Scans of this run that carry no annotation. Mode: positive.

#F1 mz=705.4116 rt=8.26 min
strong (>30%): 585.4339 586.4364 625.4871
medium (5-30%): 365.1367 265.1060 601.4212 605.4529 541.3979 604.4493 239.0871 626.5138 366.1395 309.1269 603.4354 626.4806 265.1665 299.2903 283.1119

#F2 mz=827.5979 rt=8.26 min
strong (>30%): 730.5642 735.5239 731.5718
medium (5-30%): 732.5643 736.5304 269.7275 733.5863 177.1124 255.0119 309.2761 762.3508
weak (<5%): 117.0918 323.2231 394.0401 691.4979 727.5891 756.5217 825.3867

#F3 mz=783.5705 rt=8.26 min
strong (>30%): 691.4955 686.5355 687.5449
medium (5-30%): 688.5484 669.5186 692.4963 233.0697 309.1572
weak (<5%): 113.0948 133.0841 449.1237 691.5917 715.2219 139.0701 468.7187 700.7169 233.0290 323.3018

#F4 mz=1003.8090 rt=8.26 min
strong (>30%): 173.1537 906.6723 231.1953 911.6254 289.2385 907.6786 291.2145
medium (5-30%): 232.2021 115.1107 837.4658 405.3176 347.2821 117.0895 749.4043 175.1321 174.1584 908.6865 912.6293

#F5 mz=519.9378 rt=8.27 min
strong (>30%): 510.8922 511.3936 513.3693 173.1530
medium (5-30%): 511.8957 513.8714 115.1117 231.1959 117.0904 269.7196 298.7400 272.1963 243.1749 233.1731 301.2184 289.2387 514.3734 175.1331

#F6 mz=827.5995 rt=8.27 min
strong (>30%): 735.5231 730.5677 731.5708
medium (5-30%): 732.5750 736.5244
weak (<5%): 713.5399 628.2071 756.5307 175.1311 177.1179 178.1142 349.2593 365.1263 558.1285 486.3092 233.1719 482.3713 664.0135

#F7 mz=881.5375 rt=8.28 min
strong (>30%): 761.5393 793.4321 780.5504 749.4077
medium (5-30%): 781.5549 794.4371 762.5396 878.4078 750.4065 763.5435 752.4973 795.4346 879.4174 802.6063 779.5444 629.4481 673.5000 585.4227

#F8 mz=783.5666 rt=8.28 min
strong (>30%): 686.5404 691.4982
medium (5-30%): 687.5463 688.5440 692.4979 707.4772
weak (<5%): 669.5137 365.1350 450.7941 689.5496 173.1500 766.5126 374.2585

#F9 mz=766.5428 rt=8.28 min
strong (>30%): 686.5411 687.5412 669.5161
medium (5-30%): 691.4998 670.5417 671.5555 764.5278 155.0962 642.5110 647.4711 688.5402 199.1450 687.7317 764.7170 173.1532 340.2009 764.3597 133.0845

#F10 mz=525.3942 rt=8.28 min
strong (>30%): 522.3845 522.8860 521.8834 513.8698
medium (5-30%): 514.3718 173.1528 214.1536 523.3859 513.3683 243.1773 231.1963 115.1107 185.1346 272.1961 514.8776 523.8878 330.7400 301.2163

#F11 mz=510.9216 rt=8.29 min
strong (>30%): 173.1536 115.1111 298.7404 269.7197 214.1538 231.1953
medium (5-30%): 233.1749 117.0923 301.2176 175.1331 347.2782 299.2446 241.1993 270.2196 289.2360 243.1758 251.1849 405.3221

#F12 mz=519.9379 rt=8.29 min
strong (>30%): 510.8932 511.3949 513.3707 173.1539
medium (5-30%): 511.8953 513.8712 115.1113 231.1957 298.7421 269.7185 117.0909 272.1973 289.2377 214.1554 243.1764 512.3979 327.7621 514.3726

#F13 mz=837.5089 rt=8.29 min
strong (>30%): 717.5132 736.5247 718.5164 737.5283
medium (5-30%): 719.5143 757.5728 239.0878 835.6061 735.5279 738.5275 524.8824 316.2170 673.4818 739.5366 749.4114 185.0798 493.3473 630.4819

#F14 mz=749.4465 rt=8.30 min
strong (>30%): 629.4616
medium (5-30%): 630.4617 173.1526 115.1105 648.4680 649.4841 142.9379 239.0877 117.0917 269.7197 233.1745 347.2770 231.1975 669.5147 313.1979 631.4585 650.4779 174.1577

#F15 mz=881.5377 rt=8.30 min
strong (>30%): 761.5351 781.5566 780.5426 762.5421 793.4428
medium (5-30%): 763.5437 749.4106 136.1063 794.4354 513.3813 779.5455 879.4279 673.4968 801.6082 805.4016 879.8962 397.1903 802.5974

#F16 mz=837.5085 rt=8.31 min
strong (>30%): 717.5103 718.5146
medium (5-30%): 736.5246 737.5327 749.4052 719.5240 738.5302 735.5190 239.0877 705.3836 365.1381 498.3748 673.4904 259.2108 330.2386 494.3485 750.4146 757.5665

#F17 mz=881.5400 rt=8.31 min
strong (>30%): 761.5396 780.5529 781.5575 762.5413 793.4323 782.5972 779.5441
medium (5-30%): 674.4937 794.4276 443.3792 283.1142 524.3680 749.3976 801.5814 169.0882 226.9512 529.3330 678.3795

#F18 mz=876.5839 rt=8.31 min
strong (>30%): 779.5486 780.5523
medium (5-30%): 781.5498 761.5316 793.4465 777.5953 775.5956 776.6014 409.0880 872.5981
weak (<5%): 433.1033 873.5588 309.2382 133.0871 228.1028 410.2670 545.3708 585.4247

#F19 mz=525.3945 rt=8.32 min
strong (>30%): 522.3849 522.8854 513.8720
medium (5-30%): 521.8828 173.1525 214.1545 514.3732 513.3693 272.1967 243.1754 519.3885 231.1950 523.3850 115.1102 518.8924 174.1562 514.8733 523.8875

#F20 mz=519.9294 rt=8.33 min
strong (>30%): 173.1537 115.1111 231.1956 214.1542 185.1342
medium (5-30%): 117.0910 233.1744 289.2368 175.1321 243.1752 174.1553 269.7187 272.1962 232.1970 349.2578 347.2778 290.2397 513.3687

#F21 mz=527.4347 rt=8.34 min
strong (>30%): 524.3603 524.8599 525.3643
medium (5-30%): 525.8649 519.3938 518.8899 102.0690 449.3897 469.3392 149.0214 307.7469 444.3296 521.3537 233.1750 253.2120 276.9789 429.8322 497.3675

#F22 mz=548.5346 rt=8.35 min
strong (>30%): 301.2956 173.1506 300.2899 269.7183 264.2739 281.2837 543.4081 106.0512 291.2062 255.2344 428.7035 487.2085 534.4772 241.2030 385.8158 485.2620 189.0333 540.0070

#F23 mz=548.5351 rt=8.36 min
strong (>30%): 300.2879 173.1574 301.2939 233.1744 528.0070 246.8555
medium (5-30%): 110.0667 149.9865 301.2111 203.1603 244.1733 265.2730 318.2993 125.1316 264.2734 365.1291 282.2703 302.3059

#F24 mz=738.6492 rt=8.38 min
strong (>30%): 145.1221 289.2390 217.1804
medium (5-30%): 721.5796 722.5825 361.2942 146.1255 290.2409 505.4048 506.4239 465.3419 650.5294 356.7787 433.3602 298.7489 577.4700 199.1758 218.1827

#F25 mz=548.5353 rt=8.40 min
strong (>30%): 173.1515 300.2851 115.1111 214.1549 231.1938 233.1748 243.1750
medium (5-30%): 174.1559 175.1337 251.1818 539.9095 241.1968 289.2318 117.0921 269.7204 252.2731 121.1013 291.2163

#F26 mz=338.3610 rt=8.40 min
strong (>30%): 321.3131 212.1974 168.1379 191.1796 226.2105 265.2552 128.1070 137.1333 163.1052 149.1297 166.1638 107.0856 254.2506 296.3379 320.2812
medium (5-30%): 125.0970 155.1036 223.2432

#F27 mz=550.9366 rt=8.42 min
strong (>30%): 548.4265 548.9276 540.4142 539.9124 548.5019 549.4290 542.3950 173.1535
medium (5-30%): 540.9153 115.1109 542.8898 175.1330 243.1751 231.1954 269.7215 272.6960 291.2141 543.3975

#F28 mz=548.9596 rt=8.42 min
strong (>30%): 539.9108 540.4117 173.1535
medium (5-30%): 542.3912 540.9157 543.3925 542.8901 282.2805 115.1110 117.0903 272.1960 298.7409 301.2176 541.4160 243.1777 269.7174 270.2208 327.7603

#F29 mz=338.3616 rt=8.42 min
strong (>30%): 321.3152 303.3055 114.0908 205.1858 140.9876 245.2244 184.8877 235.2561 240.2309

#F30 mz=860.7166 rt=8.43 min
strong (>30%): 843.6447 298.8967 297.2799 308.2876 273.1901 844.6437 175.0969 221.1480 397.2407 506.3686 203.1772 214.1528 277.2171 279.0640 115.1082 177.1073 247.2398 301.1489

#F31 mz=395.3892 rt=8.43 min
strong (>30%): 393.2969 133.1009 145.1034 228.1836 275.2719 247.2443 297.2731 196.1264 199.1482 201.1250 286.8864 94.1090 159.1207 150.0303 241.1877 106.0717 173.1359 227.0378

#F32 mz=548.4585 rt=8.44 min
strong (>30%): 539.9131 540.4140 542.3926
medium (5-30%): 173.1531 540.9159 542.8929 269.7195 115.1117 231.1952 117.0910 175.1333 298.7407 543.3901 301.2181 233.1765 541.4192 241.1992
weak (<5%): 214.1552

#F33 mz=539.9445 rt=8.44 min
strong (>30%): 173.1533 115.1112 269.7190 231.1960 298.7381 233.1735
medium (5-30%): 270.7226 270.2202 289.2362 175.1315 327.7595 117.0888 272.1965 243.1776 405.3182 347.2837 214.1576 291.2144

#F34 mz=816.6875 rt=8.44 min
strong (>30%): 227.1992 799.6132 814.6146 800.6202 413.2653
medium (5-30%): 429.2369 130.9489 175.1338 267.1805 254.3015 292.1808 587.2971 221.1351 287.0819 481.3023 668.1495 177.1113 385.3631

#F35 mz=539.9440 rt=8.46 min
strong (>30%): 173.1540 115.1113 269.7187 233.1750
medium (5-30%): 231.1947 117.0920 272.1952 214.1550 298.7403 175.1306 327.7597 243.1771 299.2415 289.2375 405.3216 185.1343 347.2815 174.1575

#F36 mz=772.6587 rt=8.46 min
strong (>30%): 755.5834 177.1110 757.5931 323.9067 173.1578 161.1107 116.1173 277.1412 111.1163 117.0904 135.0022 236.9212 365.1379 385.8004 553.3764
medium (5-30%): 135.0969 187.0324 282.1515

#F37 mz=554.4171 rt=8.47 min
strong (>30%): 551.4067 551.9091 550.9058 542.8913 552.4105
medium (5-30%): 173.1534 542.3911 543.3932 214.1548 243.1761 272.1956 115.1113 185.1371 301.7175
weak (<5%): 301.2155 231.1965 543.8983 117.0910

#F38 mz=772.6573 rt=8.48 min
strong (>30%): 755.5909 365.1340 770.6010 227.2006 756.5923 173.1504 228.2076 479.3241 705.9958 504.3040 179.1239 347.2838 415.2835 447.0705 231.1890 692.4638
medium (5-30%): 385.3542 177.1091

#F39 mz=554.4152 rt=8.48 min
strong (>30%): 551.4065 551.9080 550.9054
medium (5-30%): 542.8940 552.4076 543.3933 173.1528 542.3889 214.1552 243.1776 231.1962 115.1106 272.1977 543.8948 185.1353 272.6990 301.2177 174.1569

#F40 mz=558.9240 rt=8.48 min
strong (>30%): 550.3770 553.9250 550.8715 173.1554 551.3833 280.6896 551.8756 555.4578 280.2078
medium (5-30%): 115.1121 546.1415 309.7067 347.1374 107.0836 116.1172 251.1632 435.2821 509.8510

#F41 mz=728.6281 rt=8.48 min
strong (>30%): 711.5657 133.0853 712.5715 341.3372 117.0898 365.1338 253.2880 337.1037 307.2728 250.9740 713.5638 289.2385 315.9129 459.2902 553.4089
medium (5-30%): 238.1805 386.3707 174.1144

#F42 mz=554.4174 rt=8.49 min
strong (>30%): 551.4055 551.9074 550.9046
medium (5-30%): 552.4066 542.8916 173.1537 542.3934 543.3957 214.1552 115.1118 231.1947 243.1759 552.9086 272.1964 272.6992 543.8934 301.2151
weak (<5%): 301.7202

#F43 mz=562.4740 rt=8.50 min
strong (>30%): 553.9205 558.8842 559.3872 551.3821 173.1503 554.4397 559.8931
medium (5-30%): 550.8797 115.0741 231.1984 115.1114 251.1692 356.8727 552.3904 117.0919 207.0182 215.1257 96.0865

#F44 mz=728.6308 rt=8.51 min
strong (>30%): 711.5535 337.1069 338.1120 712.5637 337.3103 374.9513 284.8092 213.1097 716.9466 240.1575 306.1516 385.3726 107.9680 133.0878 330.7227 553.9002 554.3588 593.4854

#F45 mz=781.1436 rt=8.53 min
strong (>30%): 173.1535 231.1970 256.2362 772.0752 117.0919 337.1134 772.5762 115.1105 255.2319 270.2148 145.1181 774.5743 175.1339 255.2112 693.8201 365.2825 778.6620 98.1025

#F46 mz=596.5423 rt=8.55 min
strong (>30%): 579.4838 580.4851
medium (5-30%): 177.1142 133.0882 581.5101 327.2067 328.2055 385.3652 141.1133 280.2379 113.0908 117.0920 339.2834 185.1232 221.1346 233.1765 309.9973 556.3973

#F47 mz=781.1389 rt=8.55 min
strong (>30%): 115.1119 173.1556 117.0916 175.1363 302.2208 773.2578 477.7935 619.4830 657.4269 429.2804 586.4017
medium (5-30%): 369.2692 512.3548 523.2532 778.6603 174.1554 694.8153 777.9143

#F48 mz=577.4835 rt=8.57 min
strong (>30%): 568.9336 569.9396 569.4369 330.2276 117.0919 337.1016 575.4449 542.4448
medium (5-30%): 571.4207 174.1433 232.1834 408.8828 575.5379 145.9623 176.1404 186.1226 262.1092 570.9492

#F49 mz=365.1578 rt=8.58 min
strong (>30%): 127.1457 117.0898 163.0749 216.8321 284.1286 348.3127 103.9854 147.0452 156.9987 267.1318

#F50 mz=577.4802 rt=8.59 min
strong (>30%): 568.9334 569.4370 173.1513 571.4074 231.1914 117.0986
medium (5-30%): 115.1110 571.9097 570.4409 309.2311 569.9379 341.2764 575.4297 241.1970 356.7827 337.1078 462.0329 573.4269

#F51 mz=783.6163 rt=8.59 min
strong (>30%): 781.0942 780.5906 781.5964 782.0994
medium (5-30%): 173.1525 115.1101 772.5812 231.1928 772.0880 174.1577 780.9168 781.7893 735.4982 214.1541 116.1142 424.3315 617.9546 762.1631

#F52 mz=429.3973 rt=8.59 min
strong (>30%): 157.1019 226.9489 411.3621 159.1173 163.1156 189.0553 95.0880 103.0549 131.0809 342.2982 145.0989 197.1302 160.0898 181.1011 189.1264 201.1703

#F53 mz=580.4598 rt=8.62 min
strong (>30%): 577.9500 577.4481 569.4373 568.9335 578.4508
medium (5-30%): 571.4084 173.1544 569.9344 571.9139 231.1950 117.0900 578.9542 269.7197 115.1113 289.2364 233.1742 298.7397 174.1557

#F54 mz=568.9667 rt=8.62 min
strong (>30%): 173.1545 231.1975 233.1747 298.7427 115.1118 269.7207 117.0901 289.2402 214.1552 232.1967
medium (5-30%): 272.2004 327.7596 463.3658 243.1750 174.1579 251.1842 292.2183 299.7397

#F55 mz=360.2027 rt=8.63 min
strong (>30%): 163.0750
medium (5-30%): 105.0329 164.0809 106.0375 231.1606 105.0504 232.0714 341.3059

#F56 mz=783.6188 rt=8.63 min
strong (>30%): 781.0942 780.5928 781.5974
medium (5-30%): 173.1537 782.0947 117.0898 175.1321 233.1759 115.1119 231.1975 773.0782
weak (<5%): 174.1574 327.7628 365.1320 429.2874 173.1164 371.2401

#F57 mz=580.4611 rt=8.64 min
strong (>30%): 577.9490 577.4478 578.4507 569.4354 568.9346 173.1534
medium (5-30%): 571.4133 569.9371 571.9137 115.1117 578.9523 231.1957 269.7196 298.7411 117.0899 233.1741 570.4415 272.1967

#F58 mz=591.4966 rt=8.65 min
strong (>30%): 588.4102 582.9479 588.9069 117.0891 173.1543 589.0862 588.0203
medium (5-30%): 571.5100 587.9134 231.1213 583.4569 309.7103 115.1100 231.1920 254.2477 166.1461 283.2675 405.3167

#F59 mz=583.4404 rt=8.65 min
strong (>30%): 580.4271 580.9300 579.9262
medium (5-30%): 581.4285 571.4138 572.4185 571.9128 173.1529 243.1777 231.1945 214.1565 581.9305 115.1116 272.1979
weak (<5%): 301.2194 174.1571 233.1761 330.7415

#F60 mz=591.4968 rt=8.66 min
strong (>30%): 588.4082 582.9474 587.9089 588.9125 583.4549 589.4117 231.1987 115.1109
medium (5-30%): 579.8933 573.4598 354.9410 493.3760 581.0862 247.0415 579.4074 580.4145 586.7526 588.0777

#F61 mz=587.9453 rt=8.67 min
strong (>30%): 582.9471 579.9028 580.3997 579.3982 173.1526 584.3995 583.4700 586.4208 365.1387 289.2357 580.8990 233.1723
medium (5-30%): 232.2014 565.5176 116.1193 121.0969 247.0460 367.2520

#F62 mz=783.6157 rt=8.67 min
strong (>30%): 780.5932 781.0944 781.5963
medium (5-30%): 173.1524 782.1001 117.0909 115.1107 231.1954 175.1335
weak (<5%): 233.1738 115.0756 775.5420 290.2372 185.1365 116.1151 779.7834 737.4975

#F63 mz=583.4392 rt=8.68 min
strong (>30%): 580.4269 579.9258 580.9291
medium (5-30%): 581.4293 571.4099 173.1534 272.1979 571.9138 572.4138 243.1744 214.1556 301.2173 115.1114 231.1945
weak (<5%): 272.6999 429.2823 581.9291 174.1565

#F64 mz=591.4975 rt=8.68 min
strong (>30%): 582.9509 588.4095 587.9102 583.4543 588.9130 173.1543 589.4156 589.9179 227.2026 280.1875 569.4296 579.3868 579.8981 589.3763
medium (5-30%): 580.3931 117.0919 249.1549 289.2384

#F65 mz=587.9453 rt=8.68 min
strong (>30%): 582.9442 579.4057 173.1542 584.4100 280.1820 579.9008 584.4694 586.1111
medium (5-30%): 405.7688 136.1155 272.1986 338.2346 117.0898 119.0903 559.3598 581.0801 580.4081 365.1313

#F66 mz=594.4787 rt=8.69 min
strong (>30%): 591.4618 591.9638 592.4650
medium (5-30%): 582.9462 173.1547 591.3933 592.9641 591.8945 231.1931 590.8899 568.9271 115.1103 570.4312 583.9547 283.7298 502.7245 341.7833 592.1047

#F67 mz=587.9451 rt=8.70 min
strong (>30%): 579.4007 582.9454 584.4036 231.1956 579.8992 586.0963 580.4025 173.1528 583.4514 583.9006 584.9106
medium (5-30%): 280.1811 115.1101 365.1355 370.7999 585.1297 214.1558 251.1591

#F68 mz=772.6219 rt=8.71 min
strong (>30%): 173.1543 231.1952 269.7214 233.1781
medium (5-30%): 115.1106 117.0896 356.7772 770.6670 582.9114 369.2563 763.5854 289.2400 686.4621 509.4741 175.1352 115.0720 214.1529 339.2923

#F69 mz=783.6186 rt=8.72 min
strong (>30%): 780.5942 781.0960 781.5981
medium (5-30%): 782.0982 173.1538 117.0914 115.1120 233.1747
weak (<5%): 175.1331 231.1969

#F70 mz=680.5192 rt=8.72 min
strong (>30%): 663.4544 383.1405 664.4561 439.2029 327.0773
medium (5-30%): 365.1336 440.2030 495.2686 337.1087 607.3818 665.4614 251.0439 608.4007 329.0835 384.1438 496.2738 307.1078 147.1128

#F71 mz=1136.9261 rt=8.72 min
strong (>30%): 117.0913 115.1096 1119.8257 543.6357 339.9006 407.2885 789.8877 197.9770 211.1234 409.2770 741.4435 773.5011 249.2072 283.1476 307.1510 289.2394 284.8147 463.3568

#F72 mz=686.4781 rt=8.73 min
strong (>30%): 666.4769 682.6740 227.1969 440.2116 441.2238 343.7492 684.5170 384.1466 228.1448 267.1644 684.5869 153.0874 356.8881 220.1619 505.1798 370.7913 383.1446 667.4634

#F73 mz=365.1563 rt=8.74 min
strong (>30%): 158.0218 347.2118 141.0940 173.1348 243.1026

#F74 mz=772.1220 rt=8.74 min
strong (>30%): 173.1537 231.1957 233.1749 291.2155 327.7579
medium (5-30%): 174.1545 769.6167 117.0890 298.7410 501.8874 330.2411 175.1302 299.2455 357.2816 348.2774 438.3407 115.1102 269.7282

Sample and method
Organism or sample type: Homo sapiens
Acquired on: maXis
Study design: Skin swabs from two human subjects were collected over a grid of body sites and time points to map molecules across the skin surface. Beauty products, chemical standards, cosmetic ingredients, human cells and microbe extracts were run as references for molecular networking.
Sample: material: skin swab
Project: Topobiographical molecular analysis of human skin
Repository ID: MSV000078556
